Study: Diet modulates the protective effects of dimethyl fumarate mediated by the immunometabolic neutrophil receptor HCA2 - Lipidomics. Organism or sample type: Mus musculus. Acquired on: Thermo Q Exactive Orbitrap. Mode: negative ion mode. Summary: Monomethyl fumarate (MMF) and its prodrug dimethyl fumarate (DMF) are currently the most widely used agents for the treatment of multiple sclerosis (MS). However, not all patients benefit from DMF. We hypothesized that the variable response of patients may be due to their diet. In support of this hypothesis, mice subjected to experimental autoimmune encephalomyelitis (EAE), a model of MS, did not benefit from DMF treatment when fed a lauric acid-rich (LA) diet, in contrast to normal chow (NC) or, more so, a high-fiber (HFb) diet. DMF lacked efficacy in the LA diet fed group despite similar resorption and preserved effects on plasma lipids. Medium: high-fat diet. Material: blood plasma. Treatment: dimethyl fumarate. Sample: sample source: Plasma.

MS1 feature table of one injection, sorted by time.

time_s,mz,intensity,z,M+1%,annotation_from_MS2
77,269.087,2.5e6,-,-,
77,826.370,1.6e6,-,-,
77,828.367,1.5e6,-,-,
77,812.393,1.3e6,-,-,
77,808.400,1.1e6,-,-,
77,824.373,1.1e6,-,-,
77,518.605,1.1e6,-,-,
77,578.561,1.0e6,-,-,
78,810.396,1.3e6,-,-,
78,576.564,1.3e6,-,-,
78,460.647,1.1e6,-,-,
78,516.609,1.0e6,-,-,
78,594.536,9.1e5,-,-,
83,572.242,3.0e7,1,29,
83,512.268,2.1e7,1,31,
83,588.217,3.6e6,-,-,
83,626.297,3.1e6,-,-,
83,640.230,2.1e6,-,-,
87,514.284,4.0e8,1,29,
87,582.272,1.2e7,1,28,
87,1051.558,6.2e6,-,-,
87,517.282,5.9e6,-,-,
87,598.245,2.6e6,-,-,
87,650.260,1.2e6,-,-,
87,351.012,9.0e5,-,-,
89,1029.576,9.6e6,1,85,
89,496.273,6.0e6,1,37,
92,291.083,2.6e6,1,14,EDTA; C10H16N2O8 [M-H]-
92,329.030,2.4e6,-,-,
92,439.246,1.3e6,-,-,
94,343.995,3.9e6,-,-,
94,329.233,3.3e6,-,-,
94,407.280,1.6e6,-,-,
96,498.289,9.1e7,1,29,
96,267.160,1.0e6,-,-,C15H23O4-
96,997.586,9.8e5,-,-,
99,329.046,2.4e6,1,15,
117,265.148,1.4e6,1,13,C12H26O4S [M-H]-
137,311.168,2.9e6,1,18,
138,562.315,4.9e6,1,29,LPC 18:3; C26H48NO7P [M+HCOO]-
